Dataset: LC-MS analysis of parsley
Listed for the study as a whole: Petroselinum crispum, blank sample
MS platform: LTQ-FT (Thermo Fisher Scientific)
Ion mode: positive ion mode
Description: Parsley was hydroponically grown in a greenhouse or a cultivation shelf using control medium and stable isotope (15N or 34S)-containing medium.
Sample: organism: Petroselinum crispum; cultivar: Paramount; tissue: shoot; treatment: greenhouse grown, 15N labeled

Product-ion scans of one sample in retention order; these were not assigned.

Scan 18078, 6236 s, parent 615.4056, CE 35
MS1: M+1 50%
203.1374 6
206.9922 6
209.1449 6
221.1211 15
225.1689 5
233.1267 8
263.1815 5
271.0673 6
286.2337 28
287.2119 5
312.3018 6
352.2559 5
377.3288 14
389.2424 11
523.4298 100
557.5295 6
579.5873 6
597.3715 49

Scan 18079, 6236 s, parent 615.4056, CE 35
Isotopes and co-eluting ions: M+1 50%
221.0633 16
222.2047 5
225.2588 6
234.0955 5
271.2948 7
286.3344 31
287.2630 21
313.3600 7
377.2021 5
379.3189 12
391.2275 10
393.2933 7
524.5099 22
525.4235 35
543.3365 6
559.7014 5
581.2986 15
599.4236 100

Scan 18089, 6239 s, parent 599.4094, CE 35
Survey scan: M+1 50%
221.2078 11
222.1709 10
223.1243 4
353.2784 5
365.2579 7
366.2397 4
378.3669 5
379.3691 6
392.3331 4
393.3278 5
442.4222 5
443.3517 7
491.4793 5
507.5429 6
508.4008 29
509.3456 83
565.3675 17
583.4111 100

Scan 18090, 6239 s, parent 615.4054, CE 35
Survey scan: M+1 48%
221.1649 17
225.0103 5
233.0945 7
259.1576 5
273.2164 7
285.1378 5
286.1960 25
287.2670 7
299.2320 5
359.1779 5
377.3265 13
389.3256 7
441.2974 7
505.3228 7
523.4200 100
557.5325 7
579.4420 11
597.4509 48

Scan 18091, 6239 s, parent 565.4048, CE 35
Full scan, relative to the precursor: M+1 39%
207.2379 24
209.0999 19
221.2645 52
247.2928 17
271.1631 40
273.1104 21
277.2072 17
311.3300 22
357.3470 29
371.4448 20
385.3647 38
433.2954 21
459.2512 25
473.3837 51
477.3731 17
507.3834 31
509.3527 53
547.4462 100

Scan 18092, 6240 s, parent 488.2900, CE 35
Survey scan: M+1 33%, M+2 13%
147.0701 5
163.0617 8
177.0122 2
191.0916 2
207.0860 19
209.1541 5
221.0539 43
237.9936 2
238.9148 2
251.0049 100
263.0226 4
280.1335 1
294.9326 3
338.9002 34
380.7858 24
400.4088 1
430.2985 4
470.5549 2

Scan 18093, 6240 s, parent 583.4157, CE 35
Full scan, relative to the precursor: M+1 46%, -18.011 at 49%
209.2689 5
221.2016 13
222.0740 5
287.2217 5
323.2066 4
371.1713 5
375.3355 6
376.2458 7
379.3489 3
403.7128 6
430.3586 3
491.2203 6
492.4221 13
510.3827 6
528.5845 4
548.5300 12
565.3875 11
566.5400 100

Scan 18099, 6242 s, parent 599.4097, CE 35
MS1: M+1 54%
203.1681 4
206.9200 4
208.2122 5
209.0237 5
221.1070 6
222.1148 8
223.1688 5
287.2985 4
366.2886 5
379.2898 7
392.3584 6
491.4371 5
494.3578 6
507.8530 8
509.4103 74
527.4308 7
565.4164 13
583.3932 100

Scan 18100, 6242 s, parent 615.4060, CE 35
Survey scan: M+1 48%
207.1314 9
209.0155 8
221.1890 14
225.2160 8
237.1546 10
261.0990 9
286.2147 36
307.2335 7
311.2875 9
359.2933 8
377.3215 20
389.3568 13
505.3421 7
523.4399 100
557.2659 20
579.4791 19
596.9043 7
597.5170 68

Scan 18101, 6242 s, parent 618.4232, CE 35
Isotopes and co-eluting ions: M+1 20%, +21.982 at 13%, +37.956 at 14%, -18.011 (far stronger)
175.8188 6
222.2313 10
248.1870 7
286.2872 18
288.2188 9
314.2373 9
362.3444 7
392.3937 11
441.3027 8
447.9406 6
524.8922 6
525.8352 12
526.4879 8
558.7079 11
560.5401 20
582.4308 11
599.7193 12
600.4064 100

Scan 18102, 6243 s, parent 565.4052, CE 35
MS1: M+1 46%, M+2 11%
195.0766 19
213.1918 15
221.1856 24
237.1985 16
271.1298 49
311.1982 25
329.2006 19
357.3694 33
385.3005 38
391.2145 15
432.9872 29
473.3869 39
491.4218 17
505.1959 28
506.3739 27
507.4627 56
509.2574 37
547.4356 100

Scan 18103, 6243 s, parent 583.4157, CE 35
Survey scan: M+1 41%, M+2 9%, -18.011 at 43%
209.2113 7
221.1165 14
222.1090 7
275.1907 4
286.2206 5
287.1964 5
358.4324 4
376.3808 10
402.8483 7
403.4675 4
404.3252 9
491.4551 5
492.3784 8
528.2892 5
548.4742 13
565.4421 31
566.4673 100
567.3957 5

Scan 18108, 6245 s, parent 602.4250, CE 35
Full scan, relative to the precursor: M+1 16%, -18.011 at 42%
208.2006 5
209.0820 5
221.0349 7
222.0289 11
224.0672 6
262.0319 5
282.2018 5
365.2758 5
389.3266 5
420.2664 5
508.5004 11
509.4925 47
510.4739 62
522.5169 11
544.2969 7
566.3881 10
582.4376 5
584.3719 100

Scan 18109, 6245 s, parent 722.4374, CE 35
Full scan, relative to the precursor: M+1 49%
221.1429 22
233.0304 40
235.0251 26
248.9502 22
264.9638 13
277.1627 83
293.0669 33
309.1837 16
310.1646 11
320.7597 20
362.8960 21
364.7441 11
406.2552 23
407.0366 100
450.9449 34
514.1786 19
587.3350 11
661.4606 12

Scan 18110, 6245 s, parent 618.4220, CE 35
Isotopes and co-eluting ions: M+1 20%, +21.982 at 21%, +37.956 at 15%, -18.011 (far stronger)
185.0388 18
196.0198 26
347.2582 16
380.0042 23
422.3134 36
426.3857 14
433.2335 13
462.2365 21
530.3174 16
544.6153 20
560.6895 9
574.7306 18
576.3024 48
598.4755 9
600.5057 100

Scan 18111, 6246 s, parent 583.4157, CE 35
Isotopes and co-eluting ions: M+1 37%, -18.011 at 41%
182.8729 5
209.1922 4
221.2315 7
275.1976 4
279.1818 3
288.2513 4
297.1413 5
358.3623 9
371.3510 6
375.3670 3
376.3514 6
403.4252 7
404.4706 7
491.1230 4
492.4034 4
548.4639 12
565.4396 45
566.4278 100

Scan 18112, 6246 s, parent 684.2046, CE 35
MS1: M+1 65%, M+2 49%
207.1367 2
221.1543 2
251.0381 3
267.0356 4
281.1642 4
325.0214 6
341.0425 52
355.1557 16
370.8278 1
428.9401 100
444.8976 3
489.0899 1
665.3512 1
666.5690 1

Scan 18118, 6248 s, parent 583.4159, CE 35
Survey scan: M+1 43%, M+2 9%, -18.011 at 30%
203.1202 4
207.1320 3
209.2226 3
221.1750 10
265.2142 3
275.2441 4
277.2218 3
287.3044 3
297.0502 3
357.2741 7
375.3030 10
403.4064 10
491.4701 5
503.5081 2
509.4172 6
547.4689 12
565.3466 100
568.5020 3

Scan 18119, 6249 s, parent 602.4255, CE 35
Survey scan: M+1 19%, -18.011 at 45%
219.1395 7
223.1930 7
271.2918 8
282.1332 7
286.2733 8
312.3461 7
353.3868 8
367.3589 9
509.0080 24
509.7723 18
510.5129 52
522.3478 12
528.3973 10
542.6937 7
544.5440 7
566.4112 24
584.5610 100
587.4701 8

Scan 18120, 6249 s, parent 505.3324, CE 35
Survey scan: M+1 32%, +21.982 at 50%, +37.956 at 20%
149.0515 14
217.0665 26
253.0878 12
269.2610 65
271.2208 23
305.3183 8
353.2298 8
354.1232 10
355.2307 9
391.4009 9
405.4174 20
417.3708 9
431.2323 9
445.4375 16
447.3747 19
459.4191 8
469.4367 12
487.3226 100

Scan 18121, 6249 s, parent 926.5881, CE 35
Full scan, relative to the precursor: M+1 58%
597.2311 13
612.6541 15
711.6484 20
756.9660 30
773.8805 31
791.9978 28
792.6880 11
796.5764 10
812.6583 25
824.7379 31
868.8992 44
881.5052 69
882.7158 9
908.6223 100

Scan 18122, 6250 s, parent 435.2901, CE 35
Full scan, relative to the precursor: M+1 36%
133.0717 16
139.1105 12
209.1909 10
225.2167 19
239.2997 28
259.2464 18
277.2726 12
295.2650 16
347.1089 61
355.1363 18
359.1671 9
376.7527 18
391.3970 18
403.4749 18
405.4866 14
406.9538 10
417.3111 100
418.1909 20

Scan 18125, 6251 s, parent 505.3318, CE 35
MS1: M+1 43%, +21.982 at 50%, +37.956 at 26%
149.0293 17
217.0811 26
219.2244 9
253.1983 7
265.2727 6
267.0804 9
269.2081 100
271.0996 27
323.2384 7
353.2369 10
371.0848 19
387.3094 12
389.3911 10
393.2339 6
405.3169 10
431.2137 5
469.3474 14
487.2231 94

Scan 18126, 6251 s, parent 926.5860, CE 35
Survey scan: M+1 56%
624.5495 74
660.7797 27
762.4703 44
770.5475 35
791.8898 61
792.5831 29
865.0229 100
868.5471 76
880.9062 86
890.7227 32
908.9972 30

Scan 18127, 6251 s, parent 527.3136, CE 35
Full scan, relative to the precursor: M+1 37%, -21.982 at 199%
393.2567 100

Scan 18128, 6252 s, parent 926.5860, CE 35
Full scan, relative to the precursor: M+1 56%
433.6544 17
479.2071 18
503.4696 13
516.5353 11
531.3047 15
565.3171 12
586.4567 100
597.5677 12
657.6755 11
736.5334 16
743.5460 14
792.8095 27
839.9830 21
853.5533 18
857.1442 11
867.8358 21
869.7179 35
909.7715 39

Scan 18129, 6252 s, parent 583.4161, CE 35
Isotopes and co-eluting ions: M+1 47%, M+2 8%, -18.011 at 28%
203.0797 2
207.0939 3
221.0919 9
275.1577 4
279.1492 4
283.2048 3
295.2902 2
297.2449 2
357.2690 4
375.3537 8
385.2475 3
403.3591 11
491.4846 4
503.3504 3
509.3065 5
523.5076 2
547.5346 11
565.3392 100

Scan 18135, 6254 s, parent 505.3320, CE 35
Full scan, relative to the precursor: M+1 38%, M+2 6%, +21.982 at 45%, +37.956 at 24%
148.9867 8
199.1650 5
217.2029 26
219.1134 7
253.1997 8
267.2881 15
269.1890 80
271.3353 24
370.9879 12
387.3977 9
389.2328 6
393.3515 14
405.3549 14
431.1632 6
445.3720 5
447.4154 7
469.2260 14
487.3265 100

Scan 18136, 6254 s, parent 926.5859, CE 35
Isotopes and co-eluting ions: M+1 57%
509.2911 46
736.8978 64
828.7956 95
867.8848 100
907.8005 90
908.6215 88

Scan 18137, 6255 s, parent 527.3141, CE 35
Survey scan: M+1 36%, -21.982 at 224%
393.2202 100

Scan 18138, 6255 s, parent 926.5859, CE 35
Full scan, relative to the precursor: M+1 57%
369.1799 19
476.4932 24
504.6639 20
560.0930 16
568.6644 54
585.4052 24
586.3682 100
587.2690 24
655.6942 17
763.7648 22
770.8259 22
795.8719 33
797.2487 15
813.7673 18
853.7435 56
867.5320 52
883.7687 32
909.8151 24

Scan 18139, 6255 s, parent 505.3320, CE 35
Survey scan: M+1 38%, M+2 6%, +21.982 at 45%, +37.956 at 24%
149.1146 11
189.0208 5
217.2482 9
254.1052 8
269.0237 58
270.1069 63
271.3043 13
272.2330 15
296.2576 8
354.1485 8
371.1169 9
372.0454 15
388.4257 8
394.2289 12
406.4073 9
432.3074 5
470.3237 19
488.2737 100

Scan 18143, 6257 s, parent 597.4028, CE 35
209.1385 10
221.1391 28
233.1059 6
237.0989 5
281.2305 9
299.3095 9
365.1950 6
373.3827 7
377.3890 8
391.2864 11
419.3422 7
431.2491 7
441.3731 6
489.3842 7
493.4177 6
507.3076 100
563.3918 17
581.4571 77

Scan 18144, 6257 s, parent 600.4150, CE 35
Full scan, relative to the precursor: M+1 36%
221.2372 13
222.2638 8
282.2063 5
352.3608 8
365.4045 5
374.2552 5
376.7853 5
378.4425 6
392.2805 7
419.3995 6
420.4165 6
507.3420 18
508.4012 67
542.5130 5
546.4492 4
564.5066 20
581.9131 25
582.5845 100

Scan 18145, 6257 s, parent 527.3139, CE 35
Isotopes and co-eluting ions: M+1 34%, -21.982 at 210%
393.2308 100

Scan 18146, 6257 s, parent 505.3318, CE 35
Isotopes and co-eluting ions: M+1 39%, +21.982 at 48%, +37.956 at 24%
149.0050 11
217.2124 16
218.1613 14
254.1643 8
268.1156 9
269.2212 37
270.1699 48
271.2806 8
272.1450 13
296.3683 9
371.1280 9
372.0651 8
388.3339 10
390.3800 9
406.3053 15
470.3965 20
487.6844 20
488.4034 100

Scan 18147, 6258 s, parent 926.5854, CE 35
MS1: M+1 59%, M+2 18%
435.3617 11
494.5901 11
497.7479 37
502.3617 14
511.3623 22
517.5015 14
585.4479 45
586.4573 100
697.5517 10
715.3492 10
737.1462 12
739.9413 17
751.6436 11
787.7957 15
869.3867 24
885.6160 14
909.1796 11
909.8779 28

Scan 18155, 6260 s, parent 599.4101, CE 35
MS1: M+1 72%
209.0365 9
221.1225 34
223.0881 6
281.2544 7
299.3088 10
365.2300 7
373.3148 7
377.2881 9
391.3281 14
415.3976 6
419.3440 10
431.3851 8
441.4080 11
493.4105 6
507.4345 100
543.3458 6
563.4282 13
581.4492 78

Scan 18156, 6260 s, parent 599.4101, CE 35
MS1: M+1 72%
221.1366 14
222.0914 7
223.2260 6
300.2739 5
352.2968 7
365.2229 7
374.3102 5
378.4167 8
391.3608 7
392.4116 9
420.4225 9
442.4648 6
490.3238 6
507.5408 16
508.3907 55
564.5110 17
581.8740 11
582.5552 100

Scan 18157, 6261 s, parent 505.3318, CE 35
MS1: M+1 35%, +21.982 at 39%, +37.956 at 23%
149.0606 7
217.0870 7
218.0843 10
255.2919 8
256.2574 6
268.2706 9
269.1959 23
270.2153 12
271.1561 7
272.2731 10
323.3625 7
324.3232 6
405.4403 5
406.3306 18
424.5186 5
460.5337 11
470.5654 17
488.2183 100

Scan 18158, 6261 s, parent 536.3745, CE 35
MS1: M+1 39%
189.1732 6
206.0191 3
269.1840 8
283.1957 7
293.1586 3
296.8820 7
323.2091 3
387.3240 6
393.2092 29
462.2249 4
478.2608 3
487.3310 36
490.4025 4
504.3389 19
505.1984 100
517.7735 9
518.5936 13
520.9819 3

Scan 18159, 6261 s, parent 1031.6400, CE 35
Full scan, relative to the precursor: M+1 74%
883.3297 77
884.5829 86
971.6760 100

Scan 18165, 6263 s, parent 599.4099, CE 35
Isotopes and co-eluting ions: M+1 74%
207.1248 5
209.1738 7
221.0999 26
233.0495 5
258.9980 5
281.2071 8
289.2457 5
299.3302 6
364.4327 6
373.2585 5
377.2839 9
391.3734 12
419.2940 7
441.4034 8
489.4322 5
507.3228 100
563.4070 11
581.3919 60

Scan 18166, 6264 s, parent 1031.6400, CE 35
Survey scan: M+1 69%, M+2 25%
884.5709 62
949.5497 100
1015.5743 97

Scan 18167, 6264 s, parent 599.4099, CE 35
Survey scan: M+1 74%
209.1611 5
221.1279 20
222.1674 7
247.0785 5
352.3351 7
360.3365 5
365.3934 5
378.3358 11
391.3878 7
392.2853 8
420.3383 9
507.5126 28
508.4008 69
520.3298 5
544.4155 7
564.5574 16
581.6648 11
582.5256 100

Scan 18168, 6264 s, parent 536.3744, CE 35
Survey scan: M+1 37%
217.2710 7
240.9265 7
311.2480 4
312.1309 4
375.1856 6
393.0816 31
401.8851 5
403.4349 4
404.9896 11
405.6512 4
409.7070 7
448.2557 6
476.7606 8
487.3144 34
504.8323 100
505.5872 11
518.5227 20
521.1777 5

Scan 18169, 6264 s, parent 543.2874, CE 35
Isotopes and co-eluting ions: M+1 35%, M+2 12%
409.1237 100

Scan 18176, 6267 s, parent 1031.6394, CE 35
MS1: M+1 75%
350.2851 56
634.2667 43
636.5669 65
777.3148 37
883.1908 66
884.3687 100
972.1101 21
988.8705 27

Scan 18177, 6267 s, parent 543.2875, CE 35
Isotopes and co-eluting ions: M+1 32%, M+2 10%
409.0942 100

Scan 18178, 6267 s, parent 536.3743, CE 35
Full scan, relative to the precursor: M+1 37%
279.2365 5
295.9144 6
296.7978 4
363.6549 5
389.3163 7
393.2347 26
405.1880 6
410.4526 6
411.0976 5
448.3831 3
461.9022 3
465.1920 3
469.5232 4
487.1484 26
490.1060 4
504.2978 17
505.1277 100
518.0804 7

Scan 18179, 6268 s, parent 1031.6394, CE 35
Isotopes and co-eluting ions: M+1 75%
440.1464 33
458.2088 46
476.9879 35
622.5522 28
676.4901 92
744.8490 52
756.2383 40
844.3838 33
884.7368 39
885.4539 41
898.3945 69
909.0018 94
932.5392 91
970.7078 64
972.5488 81
975.5210 31
1013.5854 100
1017.1827 58

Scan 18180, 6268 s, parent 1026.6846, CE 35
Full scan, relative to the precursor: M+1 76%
566.7183 33
743.6355 51
824.7415 100
937.8086 45
939.8264 44
962.7100 28
968.0183 29
1008.1766 53

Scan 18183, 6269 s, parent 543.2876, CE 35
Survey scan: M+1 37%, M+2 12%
409.1141 100

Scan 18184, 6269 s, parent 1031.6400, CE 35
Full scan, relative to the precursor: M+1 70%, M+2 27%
488.5338 74
494.4096 65
497.1302 50
498.5406 53
510.8882 80
625.7496 62
683.3463 100
688.5684 44
704.0337 70
812.2538 48
831.5358 47
833.5837 46
885.3866 67
912.6488 52
931.7095 45
972.0566 40
974.9260 58
991.9061 75

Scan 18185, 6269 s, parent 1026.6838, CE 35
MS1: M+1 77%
714.6724 51
720.0800 39
731.3725 100
750.4351 38
799.0474 30
851.9587 38
966.8828 22
968.8301 46
992.4813 51
1007.6031 30
1010.6416 33

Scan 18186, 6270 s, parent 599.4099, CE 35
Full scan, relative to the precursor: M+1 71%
183.0756 5
195.1098 5
209.0208 5
221.1849 8
222.1517 10
312.2972 6
353.1550 7
379.4334 8
415.4864 10
442.8468 8
445.5415 5
508.4872 21
509.4520 36
513.4617 8
539.8404 5
543.3117 14
547.4619 8
583.5123 100

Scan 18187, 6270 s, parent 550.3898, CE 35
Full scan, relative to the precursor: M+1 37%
223.7984 23
246.1415 13
285.3169 20
296.2728 100
299.3127 92
301.3066 16
392.3854 16
406.1906 14
422.4221 12
428.9420 19
449.3652 14
490.3405 20
491.2916 31
506.5651 20
514.3964 13
522.1726 18
532.4636 45
533.9460 20

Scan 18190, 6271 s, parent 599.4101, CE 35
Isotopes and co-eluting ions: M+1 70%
208.0359 9
209.1813 5
221.2048 11
222.1290 7
225.1976 6
353.2846 7
361.2383 6
378.4058 6
389.2153 5
390.1677 5
393.3491 7
416.3405 6
443.3670 11
495.3929 12
508.5163 15
509.3459 70
565.5170 21
583.5110 100

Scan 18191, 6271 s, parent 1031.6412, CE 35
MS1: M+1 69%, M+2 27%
491.4432 36
545.2657 29
563.3438 40
645.3425 30
670.0178 48
720.3877 60
857.8335 33
895.8348 31
896.7732 100
900.9512 26
932.3365 25
951.8162 77
958.0081 76
962.4666 34
971.7737 45
1001.1624 80
1013.8058 60
1014.6641 26

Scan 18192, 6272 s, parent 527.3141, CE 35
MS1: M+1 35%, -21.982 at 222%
393.3443 81
394.2661 100

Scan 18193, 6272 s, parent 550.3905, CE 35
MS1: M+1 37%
296.2571 68
298.3478 100
302.2461 10
314.0912 10
407.2906 10
420.2062 11
422.4421 12
434.1674 10
448.3511 22
462.4812 13
489.7980 19
491.3720 15
492.1495 32
513.9787 12
522.2597 12
523.4061 11
531.5335 25
532.4381 17

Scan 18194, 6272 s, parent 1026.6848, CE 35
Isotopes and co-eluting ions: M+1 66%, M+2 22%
531.6254 46
610.5562 30
715.6000 43
926.7091 15
968.1583 29
968.8813 57
1007.4155 100
1008.6702 63

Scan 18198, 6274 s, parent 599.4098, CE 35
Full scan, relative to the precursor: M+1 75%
221.0608 15
222.2707 8
223.0732 5
300.1447 5
353.2762 8
360.2700 7
365.1335 6
403.3821 6
421.3919 6
441.4052 10
443.2631 7
507.7047 7
508.3477 16
509.3906 70
521.4795 6
543.3987 13
565.5200 13
583.3909 100

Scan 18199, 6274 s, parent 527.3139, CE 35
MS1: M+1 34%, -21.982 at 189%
393.2677 50
394.2078 100

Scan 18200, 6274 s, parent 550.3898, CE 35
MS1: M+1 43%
203.0817 47
269.1650 46
296.3645 100
301.9577 78
392.2979 35
409.8546 40
420.4876 29
448.3019 32
476.3223 29
489.4700 45
490.2447 42
492.2939 78
503.5552 34
504.9760 47
531.6439 45
532.5251 73
533.4135 46
534.4325 35

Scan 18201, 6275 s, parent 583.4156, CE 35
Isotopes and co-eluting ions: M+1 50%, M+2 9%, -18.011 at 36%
203.1518 7
209.1490 5
221.1882 16
223.1124 8
247.1864 8
301.2509 7
321.3530 6
373.3186 5
375.2399 13
379.0632 8
385.3085 9
403.4582 5
425.4393 7
491.4324 42
509.4703 10
527.4626 7
547.3510 13
565.3007 100

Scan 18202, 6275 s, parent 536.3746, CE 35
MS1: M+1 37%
263.1925 15
282.3178 93
293.1890 24
299.3540 46
323.1566 21
349.2833 29
363.3239 20
389.3787 20
391.2940 21
392.8702 16
403.0981 18
444.6953 16
449.4891 39
463.3071 20
475.1658 21
477.3231 50
479.4130 60
519.4642 100

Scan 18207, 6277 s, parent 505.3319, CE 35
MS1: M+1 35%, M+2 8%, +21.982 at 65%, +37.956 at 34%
269.2924 12
270.9695 16
283.3553 8
319.3037 8
323.2038 14
324.9844 9
355.2976 11
373.1653 10
387.4620 21
403.4072 11
405.3409 31
417.0993 9
431.2442 17
445.4250 17
447.4842 16
459.3889 9
461.5068 9
487.2806 100

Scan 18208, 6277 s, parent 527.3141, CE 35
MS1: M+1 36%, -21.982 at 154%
393.2104 100

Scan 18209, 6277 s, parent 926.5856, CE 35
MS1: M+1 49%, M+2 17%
444.3635 28
671.7252 10
673.3184 13
688.6770 20
791.7017 16
822.8039 13
864.8647 13
866.0635 100
868.7369 41
889.3708 27

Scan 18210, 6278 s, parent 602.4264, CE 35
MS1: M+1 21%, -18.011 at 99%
222.0878 10
238.2972 16
302.2147 11
354.2807 24
374.2163 13
380.3725 12
390.4460 10
394.9799 12
472.5138 10
492.5159 11
509.2150 23
510.4848 35
516.5327 12
528.6212 21
542.3232 15
544.5236 28
556.4310 20
584.4024 100

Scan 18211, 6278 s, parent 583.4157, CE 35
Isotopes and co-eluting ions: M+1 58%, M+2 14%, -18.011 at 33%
221.1018 19
222.1709 11
232.9660 11
251.1646 11
277.1685 18
317.2421 11
329.0233 11
371.2970 12
375.2147 14
376.4084 12
446.3973 10
491.4388 28
492.3679 39
547.3792 12
548.5090 10
565.5378 61
566.5626 100
567.2972 88

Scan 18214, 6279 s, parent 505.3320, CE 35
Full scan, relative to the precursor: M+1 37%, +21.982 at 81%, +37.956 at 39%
148.9959 8
269.2597 11
271.2064 11
297.3097 8
345.0399 7
347.3270 7
355.3371 7
357.1743 8
387.3488 7
403.2661 11
405.4059 31
413.3535 7
417.4432 6
431.4886 22
443.2826 8
445.4124 26
447.4734 22
487.3163 100

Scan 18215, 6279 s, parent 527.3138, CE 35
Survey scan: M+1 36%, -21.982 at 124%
393.2131 100
